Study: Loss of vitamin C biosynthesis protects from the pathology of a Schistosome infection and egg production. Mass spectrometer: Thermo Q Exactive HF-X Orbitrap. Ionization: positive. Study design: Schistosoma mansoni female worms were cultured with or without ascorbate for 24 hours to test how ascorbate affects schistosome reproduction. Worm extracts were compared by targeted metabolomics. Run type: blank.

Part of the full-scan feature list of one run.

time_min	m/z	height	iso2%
5.20	100.075	1.3e5	-
5.20	300.046	1.2e5	-
5.22	176.065	1.3e6	-
5.22	192.039	6.2e5	-
5.22	272.160	5.4e5	-
5.22	138.066	2.9e5	-
5.22	543.148	2.5e5	-
5.22	96.055	2.0e5	-
5.22	222.004	1.9e5	-
5.22	521.168	1.6e5	-
5.22	326.191	1.5e5	-
5.22	248.042	1.3e5	-
5.24	222.054	6.3e5	-
5.24	255.118	4.2e5	-
5.24	154.004	3.2e5	-
5.24	559.122	1.5e5	-
5.24	118.096	1.5e5	-
5.24	408.147	1.5e5	-
5.24	180.076	1.5e5	-
5.24	289.068	1.4e5	-
5.24	133.364	1.3e5	-
5.24	279.093	1.1e5	-
5.26	234.076	1.4e6	-
5.26	206.991	1.0e6	-
5.26	156.042	8.7e5	-
5.26	79.990	7.0e5	-
5.26	342.169	3.9e5	-
5.26	97.076	3.0e5	-
5.26	318.078	2.6e5	-
5.26	162.112	2.4e5	-
5.26	78.956	2.1e5	-
5.26	132.158	1.7e5	-
5.26	252.101	1.4e5	-
5.28	173.128	8.4e5	-
5.28	94.045	2.0e5	-
5.28	81.045	1.4e5	-
5.30	278.064	1.0e6	-
5.30	86.082	5.7e5	-
5.30	208.990	5.0e5	-
5.30	271.095	4.0e5	-
5.30	239.176	3.7e5	-
5.30	472.174	2.3e5	-
5.30	355.069	1.8e5	-
5.30	346.330	1.1e5	-
5.32	206.077	5.1e5	-
5.32	135.002	1.9e5	-
5.33	239.109	1.2e6	-
5.33	118.089	1.0e6	-
5.33	140.068	9.5e5	-
5.33	481.209	4.3e5	-
5.33	246.144	4.0e5	-
5.33	291.085	3.0e5	-
5.33	118.093	2.7e5	-
5.33	127.050	2.0e5	-
5.33	166.054	1.3e5	-
5.35	156.933	1.5e6	-
5.35	258.929	1.5e6	-
5.35	368.041	7.3e5	-
5.35	513.000	5.4e5	-
5.35	132.092	4.9e5	-
5.35	477.153	4.7e5	-
5.35	376.898	4.4e5	-
5.35	586.265	4.3e5	-
5.35	381.152	3.8e5	-
5.35	488.848	3.2e5	-
5.35	386.854	3.2e5	-
5.35	87.093	2.7e5	-
5.35	130.858	1.6e5	-
5.37	290.876	1.1e6	-
5.37	154.083	1.1e6	-
5.37	80.049	7.3e5	-
5.37	175.107	6.8e5	-
5.37	213.123	6.5e5	-
5.37	392.871	6.2e5	-
5.37	384.014	6.2e5	-
5.37	132.112	5.6e5	-
5.37	294.154	4.9e5	-
5.37	132.114	4.5e5	-
5.37	276.143	3.8e5	-
5.37	133.098	3.7e5	-
5.37	166.051	3.3e5	-
5.37	368.028	2.9e5	-
5.37	668.358	2.3e5	-
5.37	263.196	2.2e5	-
5.37	239.082	2.2e5	-
5.37	397.130	2.1e5	-
5.37	235.164	2.0e5	-
5.37	276.899	1.6e5	-
5.37	152.037	1.4e5	-
5.39	204.122	1.5e6	-
5.39	132.099	1.5e6	-
5.39	315.016	3.3e5	-
5.39	307.062	3.1e5	-
5.39	332.180	2.9e5	-
5.39	628.811	1.8e5	-
5.41	216.995	6.2e5	-
5.41	172.907	5.3e5	-
5.41	417.012	4.0e5	-
5.41	510.842	3.6e5	-
5.41	270.147	3.4e5	-
5.41	408.846	3.4e5	-
5.41	313.142	2.6e5	-
5.41	352.046	2.3e5	-
5.43	225.097	4.1e5	-
5.43	135.027	3.8e5	-
5.43	141.065	3.4e5	-
5.43	384.006	3.2e5	-
5.43	293.938	2.1e5	-
5.43	195.110	2.1e5	-
5.43	119.083	1.7e5	-
5.45	258.021	7.0e5	-
5.45	144.982	6.7e5	-
5.45	122.081	6.6e5	-
5.45	87.026	5.8e5	-
5.45	150.092	4.7e5	-
5.45	151.057	3.2e5	-
5.45	401.038	3.1e5	-
5.45	402.178	2.5e5	-
5.45	232.129	2.1e5	-
5.47	375.097	1.1e6	-
5.47	132.106	8.0e5	-
5.47	102.055	7.5e5	-
5.47	395.031	5.9e5	-
5.47	114.037	4.9e5	-
5.47	227.036	4.4e5	-
5.47	242.044	4.2e5	-
5.47	181.985	4.0e5	-
5.47	128.052	3.8e5	-
5.47	231.991	3.6e5	-
5.47	86.101	2.4e5	-
5.49	213.101	1.1e6	-
5.49	379.057	1.0e6	-
5.49	391.071	1.0e6	-
5.49	118.065	6.7e5	-
5.49	521.167	6.7e5	-
5.49	497.026	6.6e5	-
5.49	91.054	5.7e5	-
5.49	201.086	4.5e5	-
5.49	146.980	3.8e5	-
5.49	82.065	3.2e5	-
5.49	174.058	2.3e5	-
5.49	411.004	2.1e5	-
5.49	288.982	2.1e5	-
5.50	283.069	1.3e6	-
5.50	214.090	1.1e6	-
5.50	541.113	1.1e6	-
5.50	335.105	7.4e5	-
5.50	86.098	5.6e5	-
5.50	206.100	5.5e5	-
5.50	371.100	5.3e5	-
5.50	617.155	4.9e5	-
5.50	76.039	4.0e5	-
5.50	224.112	2.8e5	-
5.50	148.096	2.5e5	-
5.52	591.213	8.7e5	-
5.52	217.118	8.7e5	-
5.52	318.165	6.3e5	-
5.52	140.001	6.1e5	-
5.52	104.070	6.0e5	-
5.52	187.107	5.4e5	-
5.54	543.112	7.7e5	-
5.56	149.023	7.1e5	-
5.58	318.078	1.0e6	-
5.58	138.055	9.3e5	-
5.58	515.149	8.9e5	-
5.60	99.092	9.7e5	-
5.60	239.062	8.7e5	-
5.60	77.825	6.3e5	-
5.60	239.147	6.2e5	-
5.60	222.054	5.0e5	-
5.62	238.968	8.1e5	-
5.62	162.112	5.4e5	-
5.62	302.101	4.8e5	-
5.62	77.814	4.4e5	-
5.65	189.073	9.2e5	-
5.67	99.055	6.0e5	-
5.69	242.113	8.9e5	-
5.69	445.119	7.4e5	-
5.69	77.881	5.1e5	-
5.71	263.083	1.5e6	-
5.71	477.229	1.5e6	-
5.71	279.058	1.2e6	-
5.71	195.079	7.0e5	-
5.71	77.825	6.3e5	-
5.73	236.084	1.4e6	-
5.73	237.090	1.4e6	-
5.73	225.407	1.4e6	-
5.73	499.172	9.4e5	-
5.73	119.301	8.2e5	-
5.73	77.870	5.7e5	-
5.75	753.257	1.4e6	-
5.75	242.186	1.3e6	-
5.75	300.469	9.1e5	-
5.75	119.299	8.7e5	-
5.75	238.092	6.6e5	-
5.77	464.172	1.3e6	-
5.77	503.199	1.1e6	-
5.77	207.097	9.5e5	-
5.77	84.044	4.9e5	-
5.79	139.050	1.6e6	-
